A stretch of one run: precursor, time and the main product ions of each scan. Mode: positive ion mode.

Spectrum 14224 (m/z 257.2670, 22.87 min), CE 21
54.9951:6.8
55.9548:6.8
104.0047:5.7
132.1251:6.1
195.0125:10.8
257.2667:100.0

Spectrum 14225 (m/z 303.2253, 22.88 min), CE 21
51.5145:16.3
51.7724:14.8
81.5509:16.8
102.1278:56.7
128.9259:13.6
192.3069:14.7
203.0851:100.0
222.4105:17.6

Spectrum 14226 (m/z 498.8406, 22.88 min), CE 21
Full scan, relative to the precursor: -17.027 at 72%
53.6555:68.5
75.7081:70.8
130.8671:65.7
131.1910:67.3
164.7712:65.1
362.8648:100.0
392.8915:71.8

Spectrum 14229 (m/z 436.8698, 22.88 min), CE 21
164.9205:100.0
343.1844:38.1
372.1666:32.7
411.0296:42.1
436.8714:44.3

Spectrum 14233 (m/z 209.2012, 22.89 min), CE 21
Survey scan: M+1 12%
79.9953:1.1
103.9616:1.1
104.0488:1.1
149.0236:2.8
191.1438:1.2
209.2012:100.0

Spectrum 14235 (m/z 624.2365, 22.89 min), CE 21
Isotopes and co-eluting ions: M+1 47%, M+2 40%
89.1134:37.6
221.0842:47.0
225.0429:48.9
239.0951:37.5
245.7574:42.0
274.1196:36.7
311.0443:39.8
444.9542:41.7
506.0652:38.9
624.2377:100.0

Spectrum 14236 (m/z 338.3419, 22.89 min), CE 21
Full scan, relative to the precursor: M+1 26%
203.0852:47.6
230.2104:8.6
338.3417:100.0

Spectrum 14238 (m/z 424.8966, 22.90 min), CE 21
51.0561:42.6
57.9145:40.7
100.0750:41.8
158.9642:90.4
221.2628:37.3
301.2069:37.0
347.7477:43.7
424.8985:100.0

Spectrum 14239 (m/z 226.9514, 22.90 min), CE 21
90.9767:44.6
154.1589:19.3
158.9646:21.2
203.0850:100.0

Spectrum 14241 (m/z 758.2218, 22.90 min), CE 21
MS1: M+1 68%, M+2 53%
184.0736:7.8
203.0853:16.7
281.0512:10.5
299.0617:31.5
355.0700:13.5
359.0279:13.7
415.0368:12.4
429.0884:11.6
503.1068:10.1
758.2216:100.0

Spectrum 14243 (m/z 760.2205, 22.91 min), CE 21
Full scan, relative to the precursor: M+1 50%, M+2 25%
149.0451:7.3
184.0731:19.4
221.0844:6.7
281.0517:10.0
282.0514:6.1
299.0615:14.8
301.0593:7.6
417.0343:5.4
505.1069:8.2
760.2208:100.0

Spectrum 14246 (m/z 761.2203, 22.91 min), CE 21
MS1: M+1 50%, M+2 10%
80.9472:8.7
88.9977:8.6
184.0734:32.2
299.0624:9.9
342.0146:9.0
568.0862:9.6
761.2209:100.0

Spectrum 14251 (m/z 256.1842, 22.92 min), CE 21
85.9782:1.0
194.0093:12.6
256.1841:100.0

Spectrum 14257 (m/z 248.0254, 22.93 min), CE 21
63.0956:7.7
72.0846:8.1
73.9979:7.9
136.8517:9.2
174.9729:21.4
248.0254:100.0

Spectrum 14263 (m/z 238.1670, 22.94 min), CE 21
131.0855:18.2
132.0890:22.2
192.8670:6.8
238.1670:100.0

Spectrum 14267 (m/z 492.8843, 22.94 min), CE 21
102.1277:100.0
103.1311:7.3
135.0318:6.5
158.9643:10.4
220.7617:6.4
220.8827:7.3
241.9320:6.5
261.9643:6.7
297.7996:5.7
492.8835:10.5

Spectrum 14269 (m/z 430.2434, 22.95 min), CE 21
158.9640:100.0
210.9501:21.7
294.0233:20.5
294.8775:42.7
359.0291:21.4
360.3815:20.6
361.1461:22.6
370.8892:20.3
414.8805:19.9
430.2437:40.1

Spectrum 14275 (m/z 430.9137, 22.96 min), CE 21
83.0475:19.3
98.9842:34.3
103.8892:20.4
125.0398:19.8
158.9639:88.2
203.0854:100.0
311.3018:21.2
396.1749:16.3
408.3884:17.6

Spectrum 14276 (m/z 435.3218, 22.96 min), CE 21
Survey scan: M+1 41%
54.0770:59.3
202.0899:100.0
360.3556:59.6
374.8932:58.2

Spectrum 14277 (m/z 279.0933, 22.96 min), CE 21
51.0586:7.7
57.0701:10.3
60.9602:8.8
67.0346:8.6
74.0297:7.6
96.9015:8.5
149.0234:100.0
167.0340:35.7
251.0708:15.1
279.0930:60.9

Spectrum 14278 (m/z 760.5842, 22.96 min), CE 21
149.0451:15.9
184.0731:100.0
299.0612:43.7
300.0623:16.8
301.0592:22.8
355.0697:17.0
357.0681:19.6
360.0293:17.8
361.0262:16.0
760.5834:66.4

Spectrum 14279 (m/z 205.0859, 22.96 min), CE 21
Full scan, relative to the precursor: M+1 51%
57.0699:47.8
89.0652:33.0
98.0973:39.6
127.0017:28.9
133.1008:35.1
149.0232:100.0
202.0896:49.2
205.0861:61.8

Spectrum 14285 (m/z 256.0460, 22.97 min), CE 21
96.0885:4.8
118.8971:5.1
194.0092:51.3
224.2722:4.4
237.0473:4.7
256.0460:100.0

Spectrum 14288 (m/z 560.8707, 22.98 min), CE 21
150.8727:24.0
158.9639:22.1
184.0894:21.9
203.0856:100.0
364.4372:21.9
412.3765:19.9
452.1872:20.3
491.4027:20.8
522.2261:21.2
538.1193:20.2

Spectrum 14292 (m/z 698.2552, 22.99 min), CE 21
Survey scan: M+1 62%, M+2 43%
221.0843:52.2
225.0423:34.9
225.9158:21.8
239.0952:43.6
295.1031:42.1
369.1222:58.9
506.5157:20.9
635.7405:21.8
681.2262:25.3
698.2537:100.0

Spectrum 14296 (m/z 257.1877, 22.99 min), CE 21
71.8834:6.5
88.9129:6.9
134.8688:6.5
195.0127:7.4
257.1874:100.0

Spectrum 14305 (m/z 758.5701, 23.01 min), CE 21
184.0732:29.3
221.0847:29.2
281.0503:37.5
299.0616:100.0
355.0698:39.8
359.0280:42.6
415.0374:39.4
429.0893:31.9
503.1068:35.1
758.5671:30.1

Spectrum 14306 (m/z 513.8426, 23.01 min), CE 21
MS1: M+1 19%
83.0676:23.0
188.1860:22.7
203.0857:100.0
249.9512:23.1

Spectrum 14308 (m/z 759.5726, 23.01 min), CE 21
149.0448:54.3
221.0845:36.1
239.0951:37.3
281.0516:69.9
299.0625:100.0
300.0616:61.2
355.0690:54.2
415.0370:34.7
430.0893:50.6
504.1078:44.3

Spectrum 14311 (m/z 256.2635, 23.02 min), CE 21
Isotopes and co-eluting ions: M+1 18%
83.8878:1.0
87.9558:1.2
97.9990:1.3
112.0311:1.0
147.9424:1.1
155.8681:1.0
171.0835:1.1
194.0092:13.6
203.0849:5.5
256.2634:100.0

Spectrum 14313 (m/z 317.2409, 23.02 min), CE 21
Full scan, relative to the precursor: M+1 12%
102.1277:100.0
118.0087:34.6
135.1033:41.3
173.8162:36.4
177.0724:30.9
190.1969:31.2
270.2020:33.9
285.0655:38.0
301.2704:36.5

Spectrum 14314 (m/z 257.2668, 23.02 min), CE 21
70.9723:5.9
89.9581:6.6
149.1852:5.1
174.8448:6.0
195.0129:8.8
215.8598:5.9
257.2669:100.0

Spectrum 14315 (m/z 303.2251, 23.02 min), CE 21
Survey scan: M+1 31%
56.7834:32.3
76.4668:27.9
87.3044:28.7
102.1279:100.0
106.8000:27.0
152.0896:30.6
180.8039:28.7
200.3261:31.6

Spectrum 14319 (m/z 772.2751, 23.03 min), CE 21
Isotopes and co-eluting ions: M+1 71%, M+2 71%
239.0951:70.2
274.7955:55.1
282.2591:57.1
432.1007:51.8
698.8820:51.4
772.2697:100.0

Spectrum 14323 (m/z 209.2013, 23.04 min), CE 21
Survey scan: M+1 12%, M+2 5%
59.0519:1.4
59.9983:1.2
120.9751:1.2
138.0291:1.4
149.0234:1.7
150.1759:1.4
159.9140:1.3
203.0849:9.0
209.2012:100.0

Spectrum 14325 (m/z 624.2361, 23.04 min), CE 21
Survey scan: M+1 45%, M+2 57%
173.7858:16.0
202.0778:100.0
218.0488:18.1
239.0957:21.5
293.7000:17.7
295.1028:39.6
369.1222:18.9
381.7846:15.3
539.5751:15.7
624.2359:58.6

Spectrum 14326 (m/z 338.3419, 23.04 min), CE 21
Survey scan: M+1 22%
202.0774:57.9
205.0880:8.0
331.3142:11.1
338.3419:100.0

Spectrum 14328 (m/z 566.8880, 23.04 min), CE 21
65.3124:15.8
77.2622:14.9
86.2880:17.4
120.4678:14.1
193.3741:18.8
202.0779:100.0
203.0856:17.2
322.6436:15.5
507.8541:17.1

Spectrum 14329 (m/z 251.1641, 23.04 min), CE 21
81.0061:13.8
194.8796:13.0
202.0779:71.1
223.0753:29.8
251.1639:100.0

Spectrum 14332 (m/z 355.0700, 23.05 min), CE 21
71.0602:10.1
73.0467:29.2
104.0034:12.8
164.1727:12.7
202.0775:58.3
206.0331:9.6
285.0095:14.1
355.0695:100.0

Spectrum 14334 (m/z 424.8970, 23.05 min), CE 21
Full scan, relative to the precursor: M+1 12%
108.0432:15.1
133.9726:14.1
158.9640:57.9
202.0781:100.0
203.0847:17.2
205.9758:16.1
280.8770:17.5
310.3053:14.3
424.8974:34.0

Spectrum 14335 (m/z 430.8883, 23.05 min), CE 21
66.0751:16.0
75.9687:14.3
158.9642:100.0
173.8338:15.1
202.0777:85.7

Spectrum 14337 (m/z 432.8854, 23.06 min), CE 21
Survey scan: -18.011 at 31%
56.0536:18.0
68.0760:18.0
198.0809:18.5
202.0774:100.0
203.0841:17.7
339.9816:20.6

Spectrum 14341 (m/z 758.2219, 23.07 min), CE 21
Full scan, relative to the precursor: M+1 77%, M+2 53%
149.0448:9.2
202.0775:15.1
281.0513:7.7
299.0616:28.7
355.0701:10.4
359.0282:15.0
415.0354:12.1
429.0881:13.4
503.1058:7.9
758.2212:100.0

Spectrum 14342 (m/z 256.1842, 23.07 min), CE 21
93.0505:1.1
194.0092:13.5
202.0777:7.9
256.1841:100.0

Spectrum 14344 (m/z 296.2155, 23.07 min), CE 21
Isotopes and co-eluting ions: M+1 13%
90.9768:8.2
125.1074:19.3
202.0775:29.6
207.0635:5.0
207.1855:43.8
274.9399:4.2
296.2150:100.0

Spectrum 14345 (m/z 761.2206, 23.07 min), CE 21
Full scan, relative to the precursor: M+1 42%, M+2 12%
97.0162:11.6
177.1745:11.3
184.0734:83.4
202.0774:63.9
203.0852:13.1
251.2564:12.1
284.0511:13.3
300.0611:13.4
355.8390:13.0
761.2195:100.0

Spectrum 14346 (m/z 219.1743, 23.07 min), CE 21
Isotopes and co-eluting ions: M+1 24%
95.0379:5.3
144.1150:7.4
202.0774:33.1
219.1742:100.0

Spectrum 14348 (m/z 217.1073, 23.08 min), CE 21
74.0419:6.8
111.9365:8.5
155.0708:15.7
160.0934:6.4
173.0809:20.0
202.0774:39.8
203.0837:7.2
217.1077:100.0

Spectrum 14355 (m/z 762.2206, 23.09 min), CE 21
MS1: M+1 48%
97.0369:18.6
165.1754:21.2
184.0735:100.0
223.2625:20.4
227.9241:19.4
287.9327:19.4
313.1144:23.0
386.1884:18.3
502.9305:18.3
762.2194:92.1

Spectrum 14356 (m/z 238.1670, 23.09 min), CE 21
115.9729:5.6
131.0855:15.5
132.0892:16.1
203.0849:44.0
216.1972:6.1
216.8552:8.8
238.1672:100.0

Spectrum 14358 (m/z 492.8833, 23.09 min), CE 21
86.8938:9.0
102.1276:100.0
158.9639:13.0
359.9451:7.7
492.8821:16.6

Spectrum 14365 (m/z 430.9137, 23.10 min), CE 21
56.0751:23.4
73.0466:27.8
96.9133:27.0
98.9843:44.3
158.9642:100.0
336.3036:25.8
351.2857:26.4

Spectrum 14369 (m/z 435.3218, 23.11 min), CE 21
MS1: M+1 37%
139.1681:100.0
248.1183:87.9
283.2722:98.8
394.0575:89.4

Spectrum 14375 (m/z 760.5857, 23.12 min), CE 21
149.0450:20.1
184.0733:100.0
221.0841:19.3
281.0515:18.4
299.0622:42.1
300.0623:18.0
301.0586:20.9
359.0296:22.9
360.0301:22.0
760.5834:42.6

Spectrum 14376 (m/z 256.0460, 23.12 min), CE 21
51.9373:5.1
136.0942:4.7
194.0092:62.1
256.0460:100.0

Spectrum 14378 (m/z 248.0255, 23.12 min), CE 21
174.9728:17.2
195.8105:11.7
229.9140:10.4
248.0251:100.0

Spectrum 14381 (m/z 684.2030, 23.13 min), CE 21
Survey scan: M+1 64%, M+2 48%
221.0845:8.8
239.0953:11.1
281.0520:5.2
295.1027:5.6
299.0610:5.6
341.0183:10.4
355.0701:27.4
359.0285:24.4
429.0883:49.1
684.2023:100.0

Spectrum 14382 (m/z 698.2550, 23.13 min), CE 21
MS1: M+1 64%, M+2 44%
221.0852:41.2
225.0424:26.9
239.0943:41.0
295.1031:52.3
369.1220:34.1
517.4136:17.4
532.0568:17.6
620.8186:17.2
698.2567:100.0

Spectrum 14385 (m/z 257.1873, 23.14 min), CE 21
83.9580:7.8
96.9548:7.4
126.8733:7.6
131.0930:7.1
150.9867:8.0
203.0851:58.3
257.1877:100.0

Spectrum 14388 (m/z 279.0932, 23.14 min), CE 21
75.9435:8.8
149.0233:100.0
151.9367:9.3
167.0339:30.2
225.2805:9.4
237.9226:9.1
250.8852:9.3
251.0697:13.5
253.8904:10.2
279.0930:65.1

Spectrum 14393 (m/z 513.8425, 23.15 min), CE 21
56.5529:100.0
61.4094:80.9
78.4440:91.2
178.8554:83.1
190.3320:87.6
194.6234:86.1
263.4828:88.3
373.0039:82.6
471.7966:92.1

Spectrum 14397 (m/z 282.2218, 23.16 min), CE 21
90.9767:27.9
142.0109:18.1
199.1156:17.9
203.0856:100.0
241.1608:19.7
282.2214:90.2

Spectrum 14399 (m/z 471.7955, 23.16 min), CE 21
50.9377:89.6
56.9923:93.3
62.9079:86.7
88.0974:100.0
217.8512:78.5
259.8186:77.0
353.1514:86.8

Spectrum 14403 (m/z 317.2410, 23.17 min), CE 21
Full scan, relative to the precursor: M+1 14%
68.0855:26.0
102.1277:100.0
131.1667:26.7
171.8519:28.0
178.1157:30.2

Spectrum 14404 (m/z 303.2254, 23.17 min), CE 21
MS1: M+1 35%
56.8347:27.6
98.0620:28.7
102.1278:100.0
103.4768:30.7
105.9400:28.6
107.4297:27.1
158.5193:30.0
210.5258:30.6

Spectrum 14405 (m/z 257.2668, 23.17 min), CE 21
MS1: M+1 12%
90.0545:6.5
160.0232:6.3
257.2667:100.0

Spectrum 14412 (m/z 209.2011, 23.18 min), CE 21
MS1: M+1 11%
126.0901:1.2
135.1090:1.2
149.0234:1.6
209.2012:100.0

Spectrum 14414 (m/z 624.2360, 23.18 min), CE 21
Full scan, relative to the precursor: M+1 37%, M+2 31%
185.1595:31.3
197.0321:27.5
221.0839:75.3
235.2255:37.7
239.0953:47.2
244.1473:28.5
380.0627:39.6
624.2378:100.0

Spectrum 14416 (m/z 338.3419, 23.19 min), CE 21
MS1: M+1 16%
56.9950:10.2
65.8985:9.7
70.9380:11.3
79.0829:11.5
135.9729:9.6
221.7858:9.0
234.1859:9.3
338.3416:100.0

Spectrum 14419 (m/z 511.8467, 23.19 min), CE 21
55.0066:94.0
258.0453:83.2
411.1514:89.5
429.4249:100.0

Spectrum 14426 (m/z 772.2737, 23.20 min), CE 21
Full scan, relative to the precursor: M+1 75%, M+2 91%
113.1545:14.1
203.0853:100.0
237.2512:15.3
691.9779:14.3
726.6774:16.8

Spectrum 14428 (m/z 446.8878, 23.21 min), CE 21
64.9467:18.1
82.1111:19.2
149.0239:45.2
195.0514:21.6
203.0853:100.0
251.0607:19.8
323.8582:19.6
347.2581:21.3

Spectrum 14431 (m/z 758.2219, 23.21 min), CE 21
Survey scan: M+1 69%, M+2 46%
149.0448:7.6
203.0856:16.3
281.0509:13.5
299.0617:25.8
355.0702:16.3
359.0285:17.1
415.0358:16.8
429.0887:15.0
503.1069:10.6
758.2214:100.0

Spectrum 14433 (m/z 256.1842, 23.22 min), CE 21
131.1658:1.2
187.9013:1.3
194.0094:13.6
224.1589:1.3
228.1733:1.2
256.1842:100.0

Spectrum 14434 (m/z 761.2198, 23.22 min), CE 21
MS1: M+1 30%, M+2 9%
131.9263:8.3
182.1345:8.1
184.0732:49.5
299.0633:12.1
301.0607:12.2
437.2648:7.6
636.7999:8.2
710.2077:8.1
714.6030:7.5
761.2209:100.0

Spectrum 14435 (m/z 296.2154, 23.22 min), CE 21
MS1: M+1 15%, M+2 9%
57.9580:5.0
59.9667:4.3
90.9768:13.4
125.1075:22.2
207.1854:43.0
296.2152:100.0

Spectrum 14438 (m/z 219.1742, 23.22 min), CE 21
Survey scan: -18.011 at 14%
53.0249:5.8
122.8840:6.1
219.1743:100.0

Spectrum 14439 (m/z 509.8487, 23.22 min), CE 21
137.0683:100.0
167.9789:63.9
258.8956:75.7
276.3470:78.3
376.8675:76.8
404.7934:97.7
444.0176:69.1

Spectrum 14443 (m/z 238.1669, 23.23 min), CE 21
82.0890:6.9
84.0755:6.3
106.8578:6.4
131.0856:17.0
132.0891:20.7
203.0849:30.3
209.0923:6.6
238.1673:100.0

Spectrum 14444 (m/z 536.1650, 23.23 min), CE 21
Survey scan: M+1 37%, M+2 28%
63.0893:14.7
109.8888:17.2
136.1616:16.9
203.0860:100.0
281.0490:18.8
299.0611:22.9
377.3181:17.8
536.1655:61.5

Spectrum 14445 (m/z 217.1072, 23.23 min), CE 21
126.1347:7.4
155.0703:18.8
173.0809:24.9
188.0278:6.9
217.1058:100.0

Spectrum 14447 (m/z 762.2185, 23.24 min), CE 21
84.9283:19.3
169.8811:18.8
184.0733:70.4
250.3050:18.9
300.8706:22.1
431.0899:19.1
591.9744:21.6
762.2226:100.0

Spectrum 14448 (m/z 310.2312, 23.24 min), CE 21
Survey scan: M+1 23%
112.9902:19.0
125.1070:20.8
207.1857:51.4
310.2310:100.0

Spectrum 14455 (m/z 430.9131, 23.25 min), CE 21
50.9218:18.7
52.9064:19.4
55.9912:22.4
98.9843:33.2
158.9641:81.4
202.0774:100.0
231.7935:21.2
244.7830:18.2

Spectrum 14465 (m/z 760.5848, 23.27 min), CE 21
149.0449:18.0
184.0732:100.0
202.0773:39.6
221.0849:11.8
281.0512:13.2
299.0617:21.3
300.0616:14.4
431.0866:11.4
505.1071:13.0
760.5837:64.7

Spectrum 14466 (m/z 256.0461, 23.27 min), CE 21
129.1245:5.9
143.8466:4.9
147.8166:6.3
152.1597:5.1
194.0091:62.2
202.0776:33.6
203.0845:7.5
204.1266:5.8
256.0457:100.0

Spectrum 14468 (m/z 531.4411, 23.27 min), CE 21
56.9828:17.8
90.0822:17.5
142.9516:18.9
182.0009:16.7
202.0779:100.0
242.7870:20.7
319.9809:18.2
449.9231:20.2

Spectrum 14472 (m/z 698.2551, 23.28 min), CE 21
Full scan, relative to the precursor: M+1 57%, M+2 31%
202.0775:80.1
221.0846:43.0
225.0430:16.4
239.0949:32.5
295.1035:30.9
311.2030:12.7
369.1220:25.8
478.0663:14.7
493.3063:13.2
698.2534:100.0

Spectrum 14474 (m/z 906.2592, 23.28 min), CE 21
124.9654:14.5
186.0553:14.7
202.0783:72.0
239.0951:15.8
355.0692:35.2
359.0287:21.1
459.2964:15.4
474.8391:18.9
511.2189:16.1
906.2541:100.0

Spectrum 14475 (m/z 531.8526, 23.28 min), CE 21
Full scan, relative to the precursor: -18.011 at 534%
95.0946:13.7
138.0291:13.3
202.0776:100.0
267.8733:12.7
426.7226:13.5
442.8068:14.3

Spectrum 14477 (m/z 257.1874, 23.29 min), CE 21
58.0778:8.9
74.0267:9.0
103.9131:8.3
159.9783:10.6
202.0779:51.8
203.0833:12.3
249.7951:8.8
257.1872:100.0

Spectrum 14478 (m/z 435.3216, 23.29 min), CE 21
50.9978:13.1
108.9400:11.8
143.1525:13.5
169.9953:13.0
202.0775:100.0
203.0850:20.5

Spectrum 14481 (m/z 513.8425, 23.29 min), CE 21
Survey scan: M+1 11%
55.0641:87.2
83.9033:93.4
122.1596:83.4
218.7580:100.0
237.7641:85.1
255.1902:82.7
305.6945:83.6
356.7742:96.7
437.1888:90.6

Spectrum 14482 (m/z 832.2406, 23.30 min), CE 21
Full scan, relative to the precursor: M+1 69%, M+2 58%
149.0451:7.8
203.0857:27.9
221.0851:6.7
225.0433:7.0
239.0948:7.1
281.0520:7.1
299.0619:17.0
355.0704:60.6
429.0892:8.4
832.2406:100.0

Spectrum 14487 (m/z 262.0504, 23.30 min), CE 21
51.7036:17.4
61.8795:19.1
61.9404:19.4
96.8140:22.1
114.3863:16.7
203.0856:100.0

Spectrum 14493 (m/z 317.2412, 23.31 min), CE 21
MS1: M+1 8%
51.0048:20.9
53.9414:16.7
74.9505:20.5
75.0640:18.4
102.1278:100.0
118.8508:19.4
120.8935:16.3
120.9383:17.6
176.0693:17.9
222.0492:20.0

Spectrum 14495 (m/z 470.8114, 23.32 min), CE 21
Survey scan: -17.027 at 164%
62.9452:89.4
203.7949:81.4
439.0493:90.8
442.4273:100.0

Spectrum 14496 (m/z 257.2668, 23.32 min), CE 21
114.0331:6.3
162.8541:6.8
195.0122:11.2
203.0852:38.1
257.2668:100.0

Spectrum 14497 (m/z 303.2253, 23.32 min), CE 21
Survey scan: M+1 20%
56.0644:23.2
102.1277:100.0
162.0101:23.9
195.8077:24.9
210.8588:29.8
292.3080:25.0

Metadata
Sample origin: Homo sapiens; human cytomegalovirus
Instrument: Thermo Orbitrap Exploris 240
Study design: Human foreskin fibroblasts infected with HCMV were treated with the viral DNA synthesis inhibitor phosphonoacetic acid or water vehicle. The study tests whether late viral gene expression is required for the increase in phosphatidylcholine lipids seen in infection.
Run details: strain: primary human foreskin fibroblasts (HFF); time: 72 hours post infection; material: cultured primary fibroblast cells; dose: 100 ug/mL; treatment: HCMV infection with phosphonoacetic acid; method: positive mode, reversed phase C18
Project: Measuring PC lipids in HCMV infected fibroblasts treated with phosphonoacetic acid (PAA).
